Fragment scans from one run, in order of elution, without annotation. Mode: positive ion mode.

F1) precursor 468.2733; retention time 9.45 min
strong (>30%): 450.3700 451.4095
medium (5-30%): 137.0741 170.9521 300.1111 357.2491 375.2456 383.9360 409.2580 410.2491 411.0749 423.7585 424.7518 459.4244

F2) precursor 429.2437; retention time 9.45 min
strong (>30%): 98.9839 412.2177
medium (5-30%): 128.9536 149.0448 208.9529 341.0174 359.0287
weak (<5%): 161.8809

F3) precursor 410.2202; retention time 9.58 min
strong (>30%): 393.2469 410.2196
medium (5-30%): 326.2826 327.2392 351.2003 357.3125 365.4373 375.3864 392.2160
weak (<5%): 279.9580 309.2048 347.2289 350.2096 380.1781

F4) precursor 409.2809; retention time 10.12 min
strong (>30%): 391.3659 392.3005
medium (5-30%): 140.0779 149.0196 237.1836 255.1752 271.1297 321.2892 347.3561 349.1962 351.2730 352.2895 363.3118 373.4262

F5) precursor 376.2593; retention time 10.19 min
strong (>30%): 275.2104 293.1689 302.2002 358.2130
medium (5-30%): 209.1293 291.1416 292.2127 294.2232 303.2265 316.2046 316.9291 318.2458 332.1005 359.2037

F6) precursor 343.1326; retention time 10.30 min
strong (>30%): 104.9448 221.0033 222.9946
medium (5-30%): 240.2696 243.1282 283.2743 287.2218 297.1804 298.2894 299.0644 325.2085
weak (<5%): 311.2544

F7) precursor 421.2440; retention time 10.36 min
strong (>30%): 319.1645 376.2867
medium (5-30%): 337.1871 375.2899

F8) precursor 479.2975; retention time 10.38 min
strong (>30%): 392.4014
medium (5-30%): 402.3226 421.4089 434.5124 461.4754

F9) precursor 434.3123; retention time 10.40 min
strong (>30%): 322.9590 350.1985 392.2472
medium (5-30%): 210.9645 320.9303 325.0121 332.2406 374.3181 375.2632 376.4084 402.3237 416.3027 417.3234 425.4577

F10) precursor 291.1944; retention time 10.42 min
strong (>30%): 207.2170 273.2324
medium (5-30%): 123.1614 148.9770 151.0847 163.2054 169.0760 175.1893 190.1841 217.2527 233.1751 235.2355 263.2993 274.3354

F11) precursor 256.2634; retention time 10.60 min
strong (>30%): 220.1937 238.1273 239.1766
medium (5-30%): 96.9773 112.0045 118.0770 177.0623 187.1537 191.1878 196.1568 198.1843 211.2627 212.2495 214.2207

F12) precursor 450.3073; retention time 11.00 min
strong (>30%): 392.2961
medium (5-30%): 376.4246 377.4621 390.1638 391.2017 405.3879 406.4201 414.9843 432.3572 433.3977 434.2025
weak (<5%): 408.3283

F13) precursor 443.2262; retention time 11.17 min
strong (>30%): 399.1903 425.4548
medium (5-30%): 132.9794 287.1706 313.2714 321.2234 361.3538 369.4356 380.3474 383.0465 387.2099 405.2111 407.3239 415.2783

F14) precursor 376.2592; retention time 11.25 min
strong (>30%): 293.2468 302.1931 306.2056 358.2628 359.3534
medium (5-30%): 209.1284 272.3337 292.1372 294.2929 303.2792 307.2941 319.2953 331.3282 340.3143

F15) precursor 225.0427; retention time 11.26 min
strong (>30%): 105.0334 105.0698 166.9575
medium (5-30%): 184.8882 207.1744 209.0289 211.0086
weak (<5%): 95.0855 123.1172 147.0441 184.9668 197.0976

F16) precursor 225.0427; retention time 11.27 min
strong (>30%): 105.0885 207.1591 208.9665
medium (5-30%): 109.1337 123.0541 137.0224 141.0495 151.0938 155.1788 167.1489 179.1373 183.0600 193.1935 211.0446

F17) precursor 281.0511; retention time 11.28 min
strong (>30%): 281.0515
weak (<5%): 95.0853 104.9923 109.1010 123.1166 149.1327 189.1647 235.1079 245.2260 246.2317 263.1488 263.1990 263.2379 264.2395

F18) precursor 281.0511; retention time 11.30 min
strong (>30%): 245.2837 263.1754
medium (5-30%): 123.0815 189.1401 207.1356 211.1408 221.2521
weak (<5%): 133.0960 151.0972 167.0975 223.2115

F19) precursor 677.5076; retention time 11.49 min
strong (>30%): 538.4055 565.4595
medium (5-30%): 426.2853 474.4343 539.5352 556.5678 572.5251 630.5460 643.6103 645.4885
weak (<5%): 516.4944

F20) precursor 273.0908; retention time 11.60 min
strong (>30%): 217.1540 255.1638
medium (5-30%): 135.0576 149.0984 151.0925 189.1278 201.0267 202.9711 213.1669 215.1259 229.1368 231.2240 237.1006 256.1833

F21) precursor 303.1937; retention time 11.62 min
strong (>30%): 247.2095 285.2331
medium (5-30%): 135.1154 149.0699 181.2018 205.0950 217.1829 219.1316 243.2075 245.2414 257.2543 259.1483 261.2573 286.3161

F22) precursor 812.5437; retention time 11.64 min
strong (>30%): 627.6013
medium (5-30%): 207.9174 605.6218 714.7032 725.6417

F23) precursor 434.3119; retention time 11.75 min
strong (>30%): 321.0905 322.9611 376.3150
medium (5-30%): 322.1058 324.8958 332.2867 348.9053 371.1834 374.1124 375.2701 377.3771 416.3563 417.3041 425.6614

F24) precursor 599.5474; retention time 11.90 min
strong (>30%): 460.3978 487.4279
medium (5-30%): 461.3964 486.5171 488.4604 581.4595 582.4378
weak (<5%): 348.2340

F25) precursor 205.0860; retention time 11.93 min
strong (>30%): 135.0294 149.1736 187.0989
medium (5-30%): 83.0228 108.9909 121.1464 123.1019 147.0473 161.0462 163.0977 165.1030 177.2238 188.0214 201.1013

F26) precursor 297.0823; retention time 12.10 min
strong (>30%): 279.3158 281.1066
medium (5-30%): 140.1098 251.1559 261.2565
weak (<5%): 219.0374

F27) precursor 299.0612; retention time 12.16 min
strong (>30%): 155.0748 177.0395 199.0027 225.1873 239.2337 281.1609 283.1291
medium (5-30%): 107.0397 169.0635 197.1082 215.1501 243.1790 257.1488 282.0027

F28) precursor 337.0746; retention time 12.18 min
strong (>30%): 319.2633
medium (5-30%): 119.0637 139.1178 177.1775 191.2004 215.2204 221.1993 255.1914 259.0533 263.2600 278.8878 293.0054 295.1381 301.3320

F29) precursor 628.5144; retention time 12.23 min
strong (>30%): 516.4101
medium (5-30%): 474.3951 489.3715 490.4156 515.3469 517.4230 611.3723
weak (<5%): 140.0401 377.2166

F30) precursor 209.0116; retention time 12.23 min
strong (>30%): 109.1006 123.1171 128.9541 131.0493 135.1163 149.0961 149.1320 167.1034 191.1079 191.1437 191.1790
medium (5-30%): 111.8675 141.0303 203.0204

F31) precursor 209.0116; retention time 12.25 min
strong (>30%): 191.1366
medium (5-30%): 81.0986 135.1079 137.1167 139.1651 149.1765 150.0763 151.1229 153.0922 163.0773 165.1075 167.1005 173.1019 192.0625

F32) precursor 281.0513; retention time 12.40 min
strong (>30%): 245.2375 263.2605
medium (5-30%): 97.1294 123.0362 138.9050 149.1250 165.1759 221.1813 223.2123 235.2605 264.2957
weak (<5%): 151.1306 161.0788 167.1072

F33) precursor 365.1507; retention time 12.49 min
strong (>30%): 365.1517
medium (5-30%): 95.0850 109.1004 123.1170 128.9532 307.2629 323.2936 347.2581
weak (<5%): 217.1983 289.7877 333.6659 333.8473

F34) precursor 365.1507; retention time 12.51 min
strong (>30%): 307.3510 347.2452
medium (5-30%): 154.9844 243.1139 262.2434 267.2157 305.1190 309.1182 319.2748 321.1923 322.2005 333.2659 337.1967 348.1532

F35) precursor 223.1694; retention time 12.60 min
strong (>30%): 153.0791 205.1511 206.8782
medium (5-30%): 105.0049 107.0074 123.1615 127.1134 129.0475 139.0420 163.1749 167.1440 187.2213 195.1104 208.9553

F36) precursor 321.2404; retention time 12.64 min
strong (>30%): 303.2632
medium (5-30%): 149.0942 151.0746 155.1234 179.0908 233.1827 235.2296 245.2631 263.2375 265.2141 275.3032 277.1992 285.2599 304.2103

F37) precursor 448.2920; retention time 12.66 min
strong (>30%): 390.2959
medium (5-30%): 290.2134 364.3304 392.3753 403.4427 430.3780 431.2908 432.1904
weak (<5%): 289.2487 385.1378

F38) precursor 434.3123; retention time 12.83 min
strong (>30%): 320.9540 321.9131 322.9829 324.9244 376.3728 416.4547 417.2813
medium (5-30%): 209.0724 214.0293 350.2261 390.7585 391.3748 398.4361 421.9200

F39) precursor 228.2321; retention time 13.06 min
strong (>30%): 210.1697
medium (5-30%): 62.0842 100.1285 128.1641 150.1593 151.1001 168.1044 169.0758 173.1003 184.0207 193.2224 211.2618 212.2519 214.2623

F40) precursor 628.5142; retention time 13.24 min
strong (>30%): 489.4124 516.4820
medium (5-30%): 140.0320 490.5395 515.4634 517.4073 526.4005 527.3416 544.5159 610.4669 611.4055
weak (<5%): 474.4392

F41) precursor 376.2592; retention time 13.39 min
strong (>30%): 293.2296 294.2747 331.2776 358.2930 359.3400
medium (5-30%): 141.0822 215.0854 220.1094 265.0424 292.2447 302.2709 312.2850 341.3377 360.0595

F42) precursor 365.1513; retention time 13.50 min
strong (>30%): 365.1513
medium (5-30%): 109.1010
weak (<5%): 123.1171 128.9539 137.0954 163.1111 293.0988

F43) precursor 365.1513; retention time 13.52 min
strong (>30%): 305.1202 347.3768
medium (5-30%): 135.1409 159.0526 181.1104 201.1372 217.2162 237.2402 255.1639 291.2204 307.3461 319.2650 329.3063 348.3560

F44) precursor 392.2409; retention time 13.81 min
strong (>30%): 307.1847 308.1964 374.2438
medium (5-30%): 207.1126 290.1824 306.1809

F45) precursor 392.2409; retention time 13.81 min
strong (>30%): 308.1937 374.2787
medium (5-30%): 290.1760 307.1906
weak (<5%): 309.1902

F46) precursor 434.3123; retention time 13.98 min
strong (>30%): 322.9950 325.0696 376.3219 416.3177 417.3732 426.2294
medium (5-30%): 303.2473 320.9141 322.0437 348.9459 377.2890 388.9031 391.0778 428.7259

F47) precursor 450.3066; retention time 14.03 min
strong (>30%): 391.3129 392.3266 432.2998
medium (5-30%): 211.2072 348.1476 365.1500 387.2312 390.3031 433.3006

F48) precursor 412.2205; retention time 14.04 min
strong (>30%): 355.1504 356.1581 412.2205
medium (5-30%): 313.1524
weak (<5%): 369.2144

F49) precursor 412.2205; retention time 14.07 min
strong (>30%): 355.1645 356.1431
medium (5-30%): 313.1247 357.1494 369.2957

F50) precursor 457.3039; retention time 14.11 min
strong (>30%): 399.2603 448.6792
medium (5-30%): 146.9298 253.0941 255.1064 291.2755 311.2483 333.3232 372.1561 373.0135 397.1330 412.3408 439.2017 440.4873

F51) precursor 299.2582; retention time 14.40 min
strong (>30%): 199.0059 281.1891
medium (5-30%): 211.1555 239.1558 243.1331 253.2771 263.1678 271.2930 282.3029
weak (<5%): 257.2309

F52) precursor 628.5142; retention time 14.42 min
strong (>30%): 516.4701
medium (5-30%): 474.5179 489.4151 517.4694 611.5159

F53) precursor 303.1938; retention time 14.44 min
strong (>30%): 181.1517 233.1425 247.1582 285.2057
medium (5-30%): 149.0855 163.2105 215.1906 217.1195 219.1099 229.2267 243.2009 257.2563 259.2522 271.2780

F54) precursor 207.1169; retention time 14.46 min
strong (>30%): 91.0151 128.9614
medium (5-30%): 85.0502 123.1493 129.9290 135.0606 165.1460 179.1207 189.1971
weak (<5%): 109.0668

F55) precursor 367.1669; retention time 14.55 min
strong (>30%): 349.3238
medium (5-30%): 239.2579 293.2898 307.2125 309.1137 321.2897 340.2083 350.4333
weak (<5%): 164.9862 237.2572 245.2464 297.9836 313.3796

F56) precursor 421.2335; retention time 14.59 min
strong (>30%): 376.2729 403.2452
medium (5-30%): 154.9282 321.2766 361.3417
weak (<5%): 410.9387

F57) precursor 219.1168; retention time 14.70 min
strong (>30%): 90.9648 141.0473
medium (5-30%): 121.1366 149.1500 163.0869 177.1248 201.1198
weak (<5%): 145.0989 178.0172 204.2083

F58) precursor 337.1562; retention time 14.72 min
strong (>30%): 319.2933
medium (5-30%): 151.0739 165.0438 193.0659 209.1898 223.1119 235.2124 263.1878 277.1546 291.2104 295.1759 301.2374 305.2360
weak (<5%): 281.1880

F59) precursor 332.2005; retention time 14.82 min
strong (>30%): 297.1051 314.2558 315.2882
medium (5-30%): 178.2301 183.1983 193.0283 219.0677 255.1257 259.2160 272.1194 287.2142 291.1693 305.2856 322.6756

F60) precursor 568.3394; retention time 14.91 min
strong (>30%): 184.0003 550.4074
medium (5-30%): 481.3055 551.3783

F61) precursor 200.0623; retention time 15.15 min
strong (>30%): 200.0622
medium (5-30%): 200.2013
weak (<5%): 199.0545 200.0061 200.0148 200.0223 200.0321 200.1005 200.1266 200.1337 200.1608 200.2369

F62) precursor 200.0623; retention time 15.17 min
strong (>30%): 182.1779 183.1822
medium (5-30%): 99.0586 101.0996 102.9998 141.0677 158.1778 158.9992 169.1328
weak (<5%): 191.1390

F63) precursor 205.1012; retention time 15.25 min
strong (>30%): 134.9827 149.0852 163.0695 177.1112 200.0020 201.1837
medium (5-30%): 80.9855 95.0624 121.0427 147.9877 188.0039 196.9323 198.1645 203.0878

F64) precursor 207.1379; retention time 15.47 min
strong (>30%): 91.0776 109.1464 123.1424 128.9723 133.1360 137.1136 149.0432 161.1577 163.0461 165.1876 179.1158 189.2316 193.1170
medium (5-30%): 147.1146

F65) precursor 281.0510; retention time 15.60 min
strong (>30%): 281.0512
weak (<5%): 95.0852 109.1012 123.1168 223.2056 245.2256 262.2523 263.2369 265.0197

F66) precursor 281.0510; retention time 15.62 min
strong (>30%): 263.1773
medium (5-30%): 122.9958 137.1049 155.0863 221.1326 223.2012 235.2245 245.2724 264.1653
weak (<5%): 189.1121 225.2047

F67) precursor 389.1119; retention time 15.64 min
strong (>30%): 255.2481 371.3241
medium (5-30%): 173.1013 191.1978 217.1584 261.1968 279.2333 304.2357 329.2626 331.1523 335.3598 345.3904 361.3210 372.3990

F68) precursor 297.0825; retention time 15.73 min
strong (>30%): 219.0898 279.2209 281.0517
medium (5-30%): 141.0458 181.0556 205.1276
weak (<5%): 193.1555

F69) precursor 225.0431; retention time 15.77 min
strong (>30%): 207.2288
medium (5-30%): 109.1345 143.0348 151.1449 167.0748 169.1934 179.1824 183.1307 209.1212 211.0297
weak (<5%): 127.1469 149.1035 193.1095

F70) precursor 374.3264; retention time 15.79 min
strong (>30%): 255.2534
medium (5-30%): 256.2541 259.1197 274.1529 291.2251
weak (<5%): 318.2936 358.1321

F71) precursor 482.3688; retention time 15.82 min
strong (>30%): 465.3827
medium (5-30%): 227.1516 464.3375

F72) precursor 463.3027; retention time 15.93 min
strong (>30%): 463.3030
medium (5-30%): 93.1171 96.8966 99.9606 128.9535 146.1909 171.0821 204.0335 283.2829 297.3232 303.1811 375.2529 431.7375 446.8844

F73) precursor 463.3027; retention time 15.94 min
strong (>30%): 405.3595 445.3748 446.2411 454.8710 463.3033
medium (5-30%): 283.2913 347.4118 375.3351 403.4300 420.1078 428.2996 455.5118
weak (<5%): 163.1861 270.2899

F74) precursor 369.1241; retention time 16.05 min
strong (>30%): 327.1132
medium (5-30%): 235.0910 291.1392 313.1925 328.1568 351.3471
weak (<5%): 225.2639 309.1953

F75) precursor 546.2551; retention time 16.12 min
strong (>30%): 529.4647
medium (5-30%): 485.3010 528.4686
weak (<5%): 208.0149 486.3058

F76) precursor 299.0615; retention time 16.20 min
strong (>30%): 271.2335 281.2788 282.2218 283.0749
medium (5-30%): 135.1345 164.9938 183.1661 199.1846 221.1220 239.1385 245.2868 253.2510 264.2720 270.2912

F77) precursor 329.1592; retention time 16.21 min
strong (>30%): 98.9839 187.1118 268.2631
medium (5-30%): 128.9519 143.8804 170.0116 174.9922 176.9879 179.0705 186.9125 207.1050 209.0967 226.8870 269.1907

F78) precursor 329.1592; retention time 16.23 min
strong (>30%): 252.9521 269.1977 273.0792
medium (5-30%): 136.9767 174.8865 187.0731 207.1429 209.0622 213.0278 216.9821 251.0369 272.2332 311.2516 312.2369

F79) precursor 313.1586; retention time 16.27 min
strong (>30%): 217.0762 295.1780
medium (5-30%): 91.0762 149.0781 235.1130 257.2122 281.2874 284.3339 285.3287
weak (<5%): 191.1279 217.7707 271.2835

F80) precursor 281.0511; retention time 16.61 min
strong (>30%): 245.2061 263.2207
medium (5-30%): 122.9626 151.1253 165.0569 235.2785 246.2528 264.2665
weak (<5%): 121.0931 205.1808 207.1890 223.2238 239.2849

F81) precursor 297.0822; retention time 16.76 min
strong (>30%): 219.1774 279.1882 281.0330
medium (5-30%): 137.1268 151.1234 179.0589 181.0947 261.2594
weak (<5%): 205.2241 251.2528 265.2906

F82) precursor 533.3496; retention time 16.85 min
strong (>30%): 195.0411 441.4033 515.4206 516.3770
medium (5-30%): 196.1861 390.4259 392.3233 413.4088 435.2731 442.3040 451.4946 473.3205 476.2267 477.4206

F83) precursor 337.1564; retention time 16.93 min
strong (>30%): 337.1560
medium (5-30%): 109.1016
weak (<5%): 95.0847 119.0001 154.9301 189.0322 227.0038 309.0729 319.2619

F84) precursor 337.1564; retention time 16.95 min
strong (>30%): 319.2869
medium (5-30%): 122.9753 135.0341 181.0694 183.0443 191.1430 223.2012 245.3021 255.2045 277.2179 279.1665 281.1852 295.1245 301.2126

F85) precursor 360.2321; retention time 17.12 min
strong (>30%): 126.1533 175.8109 212.9934 219.0432 255.1736 274.8748 297.2298 300.0250 304.2390 314.2910 324.3381 325.1386 342.2537 343.3803

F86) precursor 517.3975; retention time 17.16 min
strong (>30%): 431.3866 461.2757 487.4721 499.5580 500.4065
medium (5-30%): 364.3112 378.9764 390.4734 395.3675 408.0212 433.2398 459.4377 473.2646 474.4514

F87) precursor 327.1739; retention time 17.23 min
strong (>30%): 207.0446 250.9825 309.2478
medium (5-30%): 169.1393 174.9528 205.0963 221.2002 249.0941 267.0058 282.9734 284.2754 285.2987 291.2308 310.2946

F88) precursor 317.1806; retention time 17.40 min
strong (>30%): 116.9745 117.9785 118.9747 299.2274
medium (5-30%): 194.1258 195.0993 196.2459 219.1691 245.3111 259.2332 271.2438 300.3112
weak (<5%): 163.1078 261.1672

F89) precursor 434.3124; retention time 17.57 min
strong (>30%): 321.1220 322.9808 325.0609 416.2982 417.3725
medium (5-30%): 210.8821 287.1647 290.3452 321.9203 349.2394 374.2637 375.1513 376.4555 377.4048

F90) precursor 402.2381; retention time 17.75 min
strong (>30%): 283.3038 318.3325 357.2610 384.3404 385.3063
medium (5-30%): 219.1823 245.1890 274.2839 281.1664 282.3510 317.2623 342.3370 360.3033 361.2182

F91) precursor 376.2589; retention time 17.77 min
strong (>30%): 292.0640 293.2658 359.3190
medium (5-30%): 128.9068 141.0852 289.3104 291.0320 296.1697 313.3130 331.7507 334.1884 344.2242 348.4254 354.8734

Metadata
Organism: Homo sapiens
Acquired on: LTQ Orbitrap Velos
Run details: material: Calu-3 2B4 cells; method: lipidomics, positive mode; treatment: MERS-CoV delta4b mutant infection; time: 0 hours
Title: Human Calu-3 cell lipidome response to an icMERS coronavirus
